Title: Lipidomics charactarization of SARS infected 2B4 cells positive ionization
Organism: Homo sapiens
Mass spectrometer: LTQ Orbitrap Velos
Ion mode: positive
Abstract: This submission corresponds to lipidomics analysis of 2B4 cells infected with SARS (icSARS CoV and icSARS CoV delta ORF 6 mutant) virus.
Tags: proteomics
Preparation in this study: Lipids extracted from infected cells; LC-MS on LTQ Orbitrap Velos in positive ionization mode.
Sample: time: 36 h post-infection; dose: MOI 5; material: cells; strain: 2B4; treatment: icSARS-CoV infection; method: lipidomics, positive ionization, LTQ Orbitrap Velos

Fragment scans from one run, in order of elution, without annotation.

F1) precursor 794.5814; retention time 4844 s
m/z | rel_int
653.597 | 100
523.482 | 83
184.008 | 62
735.629 | 35
521.480 | 34
549.585 | 27
495.507 | 17
537.619 | 17
777.603 | 11
614.736 | 10
459.323 | 10
551.579 | 10
457.294 | 9
577.679 | 9
611.546 | 7
535.603 | 6
776.592 | 6
632.782 | 6
522.481 | 5
748.921 | 4
236.062 | 4
751.650 | 4
538.602 | 3
666.611 | 3
198.982 | 3
623.644 | 3
437.223 | 3
509.737 | 3
493.458 | 3
734.474 | 3
736.595 | 3
438.265 | 3
439.318 | 2
524.368 | 2
680.905 | 2
406.358 | 2

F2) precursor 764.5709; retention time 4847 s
m/z | rel_int
623.572 | 100
746.806 | 31
184.151 | 26
387.354 | 16
521.478 | 16
493.532 | 15
378.243 | 14
721.481 | 14
185.118 | 11
705.495 | 10
579.616 | 9
744.266 | 8
549.539 | 8
519.515 | 7
590.452 | 6
601.643 | 6
475.336 | 5
722.782 | 5
629.390 | 5
536.582 | 5
679.556 | 4
663.501 | 4
435.311 | 4
745.784 | 4
504.459 | 4
379.323 | 4
404.374 | 3
482.210 | 3
505.437 | 3
747.705 | 3
401.461 | 3
577.813 | 3
522.445 | 3
613.500 | 3
694.445 | 3
609.702 | 3

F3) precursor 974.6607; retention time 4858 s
m/z | rel_int
655.642 | 100
843.596 | 93
956.743 | 84
627.691 | 63
838.533 | 56
889.718 | 56
718.667 | 48
703.766 | 47
932.882 | 34
784.496 | 29
626.707 | 28
661.869 | 26
693.372 | 23
789.092 | 22
957.890 | 22
527.174 | 22
894.859 | 16
344.299 | 15
369.105 | 13
822.607 | 13
591.607 | 12
769.589 | 11
651.635 | 11
890.325 | 8

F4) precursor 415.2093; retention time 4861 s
m/z | rel_int
119.047 | 100
295.097 | 36
127.007 | 10
277.206 | 7
279.086 | 6
133.030 | 6
397.405 | 5
91.060 | 4
247.098 | 2
151.011 | 2
145.088 | 1
119.844 | 1
117.131 | 1

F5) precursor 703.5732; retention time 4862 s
m/z | rel_int
183.995 | 100
365.323 | 26
364.354 | 20
685.564 | 19
340.409 | 8
339.335 | 2
184.956 | 2
686.659 | 2
384.301 | 2
605.571 | 1
480.985 | 1
169.140 | 1
660.559 | 1
561.058 | 1
573.578 | 1
198.831 | 1
166.091 | 1

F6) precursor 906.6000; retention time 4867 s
m/z | rel_int
605.731 | 100
607.618 | 43
606.631 | 42
821.628 | 40
633.732 | 33
646.743 | 25
847.684 | 20
645.579 | 17
888.556 | 17
766.699 | 17
579.739 | 15
747.654 | 14
622.356 | 13
780.535 | 13
547.428 | 10
889.974 | 10
254.224 | 9
578.488 | 9
632.657 | 9
624.588 | 8
520.503 | 8
651.640 | 8
625.425 | 8
623.714 | 6
647.601 | 6
642.333 | 6
287.029 | 6
843.652 | 6
693.571 | 6
773.727 | 5
784.801 | 5
411.383 | 5
428.965 | 5
563.670 | 5
850.387 | 4
748.359 | 4

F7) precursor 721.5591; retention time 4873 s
m/z | rel_int
606.334 | 100
595.377 | 85
184.072 | 78
661.511 | 35
704.573 | 27
703.856 | 19
580.619 | 16
597.610 | 16
185.148 | 11
581.547 | 9
590.416 | 7
440.394 | 7
469.243 | 6
592.466 | 5
596.522 | 5
665.642 | 5
548.286 | 4
706.441 | 4
686.529 | 4
309.352 | 4
466.235 | 4
691.272 | 3
465.202 | 3
363.320 | 3
599.162 | 3
411.385 | 3
343.248 | 3
478.223 | 3
575.486 | 3
461.482 | 3
609.512 | 2
612.646 | 2
530.650 | 2
312.024 | 2
471.382 | 2
651.520 | 2

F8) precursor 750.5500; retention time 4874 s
m/z | rel_int
364.216 | 100
390.270 | 56
732.539 | 36
387.311 | 35
392.321 | 33
361.325 | 14
609.574 | 11
707.551 | 8
359.222 | 8
184.018 | 6
626.635 | 5
365.229 | 4
479.535 | 3
733.491 | 2
739.586 | 2
391.356 | 2
493.407 | 2
467.403 | 2
366.318 | 2
183.171 | 2
292.277 | 2
678.661 | 2
579.424 | 2
521.436 | 1
444.261 | 1
592.091 | 1
213.071 | 1
393.300 | 1
583.636 | 1
714.365 | 1
630.462 | 1

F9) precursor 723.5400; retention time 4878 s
m/z | rel_int
599.634 | 100
364.331 | 35
706.565 | 35
664.620 | 31
705.517 | 14
625.597 | 11
365.395 | 11
577.685 | 10
249.169 | 9
540.526 | 7
360.221 | 7
688.538 | 7
679.649 | 7
663.596 | 6
299.066 | 6
600.721 | 5
597.537 | 5
182.118 | 5
592.402 | 4
661.458 | 4
596.431 | 4
309.265 | 4
185.093 | 3
405.356 | 3
562.507 | 3
623.277 | 3
608.415 | 3
649.435 | 3
692.495 | 3
580.573 | 3
607.341 | 3
322.332 | 2
184.011 | 2
548.759 | 2
665.340 | 2
669.423 | 2

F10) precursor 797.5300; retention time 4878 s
m/z | rel_int
459.245 | 100
184.072 | 67
339.288 | 61
441.234 | 24
195.002 | 13
120.966 | 11
185.077 | 8
361.270 | 8
551.328 | 6
495.260 | 5
236.031 | 4
91.952 | 3
132.839 | 3
270.930 | 3
542.529 | 3
575.034 | 3
245.014 | 3
164.102 | 3
556.747 | 3
302.905 | 3
693.022 | 3
153.887 | 3

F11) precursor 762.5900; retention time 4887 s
m/z | rel_int
184.024 | 100
185.002 | 25
577.630 | 22
186.083 | 8
378.348 | 7
621.644 | 7
744.824 | 4
745.541 | 4
385.189 | 2
719.510 | 2
627.619 | 2
497.474 | 2
704.701 | 2
563.752 | 2
526.366 | 2
520.829 | 2
506.388 | 1

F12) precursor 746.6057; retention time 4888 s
m/z | rel_int
605.591 | 100
184.024 | 97
703.523 | 12
704.589 | 3
729.784 | 3
184.885 | 2
649.759 | 2
728.911 | 2
606.704 | 2
623.576 | 2
482.407 | 1

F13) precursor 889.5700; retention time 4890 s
m/z | rel_int
629.629 | 100
283.168 | 37
590.637 | 30
607.630 | 29
758.653 | 25
589.637 | 25
871.688 | 22
505.344 | 22
628.666 | 19
627.561 | 16
829.579 | 14
284.004 | 13
286.987 | 12
577.599 | 11
285.137 | 10
860.796 | 9
605.562 | 9
606.557 | 9
618.678 | 9
511.388 | 9
623.455 | 8
872.782 | 8
578.657 | 7
604.619 | 7
821.543 | 7
854.983 | 7
846.870 | 6
647.674 | 6
788.633 | 6
487.165 | 6
537.728 | 6
343.411 | 6
538.645 | 5
804.618 | 5
806.199 | 5
625.432 | 5

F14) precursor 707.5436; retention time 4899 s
m/z | rel_int
184.117 | 100
185.039 | 30
581.355 | 20
592.335 | 13
496.060 | 10
337.390 | 10
647.294 | 8
561.816 | 7
580.293 | 7
689.618 | 6
186.090 | 6
668.189 | 5
463.499 | 5
663.438 | 5
645.703 | 4
541.362 | 4
584.633 | 4
269.320 | 4
249.215 | 3
606.626 | 3
451.442 | 3
698.712 | 3
620.678 | 3
287.194 | 2
289.343 | 2
572.530 | 2
474.198 | 2
679.237 | 2
673.886 | 2
381.305 | 2
680.306 | 2
433.381 | 2
475.140 | 2
283.105 | 1
386.356 | 1
651.475 | 1

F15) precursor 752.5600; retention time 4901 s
m/z | rel_int
392.277 | 100
361.252 | 30
734.671 | 28
364.331 | 21
611.551 | 9
389.162 | 8
709.629 | 7
390.388 | 6
365.339 | 4
628.621 | 3
391.337 | 2
692.343 | 2
693.597 | 2
481.522 | 2
735.596 | 1
484.429 | 1
467.464 | 1
393.107 | 1
667.595 | 1
363.416 | 1
535.648 | 1
414.391 | 1
521.621 | 1
277.341 | 1
551.490 | 1

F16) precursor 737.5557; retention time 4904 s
m/z | rel_int
263.210 | 100
719.610 | 38
613.669 | 27
601.911 | 24
720.472 | 21
184.034 | 18
663.713 | 16
607.501 | 16
475.371 | 14
625.549 | 14
473.278 | 13
186.134 | 12
457.290 | 11
678.517 | 10
438.415 | 10
319.083 | 9
602.679 | 8
233.260 | 8
622.449 | 8
636.529 | 7
245.197 | 7
597.477 | 7
187.120 | 7
614.950 | 7
610.547 | 7
596.621 | 7
593.170 | 7
301.338 | 7
321.336 | 7
639.617 | 6
551.715 | 6
449.303 | 6
591.613 | 6
235.050 | 6
465.275 | 5
205.795 | 5

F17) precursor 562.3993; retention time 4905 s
m/z | rel_int
544.500 | 100
279.262 | 48
545.418 | 33
255.197 | 26
488.475 | 25
506.361 | 24
263.188 | 24
407.379 | 22
326.340 | 20
534.261 | 20
532.695 | 18
237.187 | 18
502.520 | 18
194.238 | 17
546.042 | 17
306.247 | 16
215.179 | 15
259.215 | 15
503.474 | 15
307.274 | 14
540.527 | 13
265.166 | 13
490.054 | 13
463.392 | 12
299.119 | 11
483.341 | 11
227.031 | 11
336.265 | 10
220.195 | 10
380.364 | 10
433.357 | 9
454.269 | 9
393.227 | 9
431.235 | 8
296.129 | 8
526.654 | 8

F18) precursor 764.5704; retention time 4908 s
m/z | rel_int
623.626 | 100
746.880 | 42
184.095 | 28
579.531 | 22
705.535 | 15
493.577 | 14
186.140 | 13
184.787 | 10
387.268 | 10
477.400 | 8
624.736 | 8
609.486 | 8
613.119 | 7
756.115 | 7
678.006 | 6
706.455 | 6
550.642 | 6
390.361 | 6
505.495 | 6
378.235 | 5
627.440 | 5
685.164 | 5
728.262 | 5
397.712 | 4
663.498 | 4
503.500 | 4
704.092 | 4
478.429 | 4
481.379 | 4
187.055 | 4
294.132 | 4
605.835 | 4
519.524 | 3
661.446 | 3
404.295 | 3
549.926 | 3

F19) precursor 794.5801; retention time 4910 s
m/z | rel_int
653.557 | 100
523.572 | 73
735.556 | 66
184.068 | 48
549.609 | 47
521.566 | 39
736.475 | 20
537.482 | 19
777.688 | 19
457.318 | 12
551.534 | 12
535.623 | 11
495.544 | 10
438.241 | 10
459.368 | 10
577.679 | 8
614.933 | 7
522.496 | 7
776.598 | 7
198.961 | 5
751.822 | 4
507.574 | 4
464.233 | 4
509.568 | 4
697.159 | 4
554.383 | 4
775.873 | 3
428.779 | 3
627.597 | 3
654.623 | 3
710.888 | 3
508.686 | 3
463.326 | 3
513.588 | 3
538.463 | 3
511.288 | 3

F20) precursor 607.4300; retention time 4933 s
m/z | rel_int
551.329 | 100
265.299 | 17
266.237 | 14
267.321 | 14
495.319 | 8
532.590 | 7
589.606 | 6
598.763 | 5
322.293 | 4
248.299 | 4
165.185 | 3
268.307 | 2
342.328 | 2
533.549 | 2
357.332 | 2
552.371 | 2
321.257 | 2
435.312 | 2
564.291 | 1
298.759 | 1
592.419 | 1
409.280 | 1
327.736 | 1
571.483 | 1
233.219 | 1
153.001 | 1
247.217 | 1
324.354 | 1
250.201 | 1
563.294 | 1
166.208 | 1
154.125 | 1
308.201 | 1
351.353 | 1
382.173 | 1
163.168 | 1

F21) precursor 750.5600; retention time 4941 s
m/z | rel_int
364.232 | 100
390.246 | 63
387.282 | 48
732.699 | 47
392.352 | 28
609.545 | 15
361.246 | 12
707.637 | 7
359.298 | 7
365.284 | 4
663.459 | 4
626.682 | 4
184.052 | 4
391.006 | 3
491.518 | 2
386.383 | 2
691.432 | 2
742.469 | 2
366.301 | 2
510.389 | 2
611.877 | 1
690.670 | 1
465.202 | 1
191.182 | 1
203.112 | 1
715.660 | 1
295.334 | 1
439.266 | 1
271.211 | 1
603.489 | 1

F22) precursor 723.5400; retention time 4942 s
m/z | rel_int
599.578 | 100
706.540 | 20
705.593 | 19
364.274 | 18
664.596 | 15
365.389 | 14
577.685 | 10
249.212 | 10
625.708 | 9
327.971 | 7
597.433 | 7
502.593 | 7
608.549 | 5
362.263 | 4
184.115 | 4
463.298 | 4
347.292 | 4
521.375 | 4
173.213 | 3
524.450 | 3
386.360 | 3
559.452 | 3
627.849 | 3
611.696 | 3
631.426 | 3
309.372 | 3
508.335 | 3
423.390 | 3
707.780 | 2
539.412 | 2
663.720 | 2
470.214 | 2
662.517 | 2
675.107 | 2
596.512 | 2
512.426 | 2

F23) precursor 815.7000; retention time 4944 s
m/z | rel_int
184.014 | 100
797.790 | 24
757.543 | 18
630.593 | 13
798.713 | 8
653.741 | 8
675.556 | 7
756.616 | 7
773.585 | 5
772.648 | 3
755.849 | 3
477.374 | 3
185.128 | 3
587.558 | 3
559.594 | 3
799.630 | 3
657.404 | 2
560.559 | 2
311.350 | 2
550.149 | 2
309.275 | 2
547.489 | 2
431.337 | 2
685.549 | 2
499.435 | 2
640.587 | 2
505.426 | 2
539.518 | 2
693.368 | 2
573.727 | 2
674.705 | 2
353.254 | 2
478.414 | 2
680.560 | 2
517.188 | 2
634.121 | 2

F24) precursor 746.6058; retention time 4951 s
m/z | rel_int
184.018 | 100
605.579 | 98
703.554 | 16
184.837 | 5
729.562 | 4
704.467 | 2
606.566 | 2
728.665 | 2
506.442 | 2
386.232 | 2
649.488 | 2
648.501 | 1
623.659 | 1
547.443 | 1
552.549 | 1

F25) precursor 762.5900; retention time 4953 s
m/z | rel_int
183.992 | 100
577.554 | 27
184.973 | 27
186.063 | 13
621.694 | 5
744.729 | 5
378.383 | 4
719.450 | 3
597.296 | 3
622.734 | 3
663.522 | 2
745.931 | 2
265.234 | 2
731.413 | 2
448.352 | 2
385.297 | 1
485.329 | 1
720.506 | 1
609.519 | 1
435.248 | 1
404.354 | 1
495.427 | 1
625.464 | 1
639.602 | 1
520.601 | 1

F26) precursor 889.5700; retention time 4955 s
m/z | rel_int
629.649 | 100
758.642 | 35
628.687 | 33
604.569 | 27
627.632 | 24
590.591 | 19
804.610 | 17
287.105 | 16
505.121 | 16
589.560 | 16
283.116 | 15
873.023 | 14
871.495 | 13
284.005 | 13
632.508 | 13
623.624 | 12
647.708 | 12
607.678 | 10
487.393 | 10
778.840 | 9
774.682 | 8
616.648 | 8
592.548 | 7
785.301 | 7
605.613 | 7
645.678 | 6
488.336 | 6
505.829 | 6
706.523 | 6
335.197 | 6
583.600 | 6
722.693 | 5
575.463 | 5
826.779 | 5
830.791 | 5
704.618 | 5

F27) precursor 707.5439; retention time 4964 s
m/z | rel_int
184.000 | 100
184.992 | 42
689.535 | 30
592.386 | 17
606.611 | 10
690.421 | 9
581.484 | 8
185.794 | 8
599.776 | 7
583.710 | 7
487.412 | 7
312.354 | 6
519.438 | 5
566.624 | 5
266.309 | 4
361.317 | 4
587.611 | 4
551.606 | 4
622.777 | 4
679.875 | 4
672.620 | 4
609.429 | 4
580.491 | 4
650.634 | 3
308.257 | 3
343.361 | 3
595.385 | 3
559.645 | 3
647.404 | 3
524.504 | 3
565.498 | 3
408.338 | 2
535.500 | 2
669.581 | 2
562.221 | 2
365.147 | 2

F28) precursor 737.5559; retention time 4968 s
m/z | rel_int
263.279 | 100
719.600 | 35
475.393 | 26
591.474 | 19
663.622 | 18
720.639 | 17
613.763 | 16
601.573 | 12
431.462 | 11
718.736 | 11
184.043 | 10
455.304 | 9
509.437 | 8
597.588 | 8
611.427 | 7
664.569 | 7
473.220 | 7
519.122 | 7
185.155 | 6
636.514 | 6
233.178 | 6
567.806 | 6
695.656 | 6
625.641 | 6
709.423 | 5
522.701 | 5
500.406 | 5
641.465 | 5
652.422 | 5
466.484 | 4
232.252 | 4
399.203 | 4
637.587 | 3
273.078 | 3
425.435 | 3
589.693 | 3

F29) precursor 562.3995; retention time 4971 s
m/z | rel_int
544.528 | 100
545.551 | 51
527.719 | 27
255.274 | 19
256.289 | 18
535.138 | 17
237.223 | 15
450.222 | 14
517.037 | 14
325.336 | 13
456.381 | 12
510.415 | 12
348.408 | 12
460.679 | 11
558.117 | 11
321.057 | 10
264.298 | 10
419.195 | 9
553.165 | 9
526.583 | 9
503.207 | 9
379.283 | 9
252.021 | 8
412.378 | 8
209.053 | 8
394.229 | 7
177.990 | 7
477.076 | 6
365.237 | 6
263.251 | 6
411.264 | 6
415.175 | 5
516.194 | 5
490.152 | 5
380.867 | 5
246.291 | 5

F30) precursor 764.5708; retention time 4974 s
m/z | rel_int
623.606 | 100
493.539 | 22
378.380 | 20
184.122 | 20
746.875 | 19
747.707 | 16
721.574 | 14
519.561 | 14
522.509 | 11
476.437 | 11
624.656 | 11
185.123 | 7
463.385 | 7
475.204 | 7
746.145 | 6
387.459 | 6
549.625 | 6
731.071 | 6
521.505 | 6
627.676 | 6
579.667 | 5
705.526 | 5
694.886 | 5
359.253 | 5
702.579 | 4
292.321 | 4
507.532 | 4
335.266 | 4
497.348 | 4
677.238 | 4
718.643 | 4
186.209 | 3
482.267 | 3
704.613 | 3
492.363 | 3
437.944 | 3
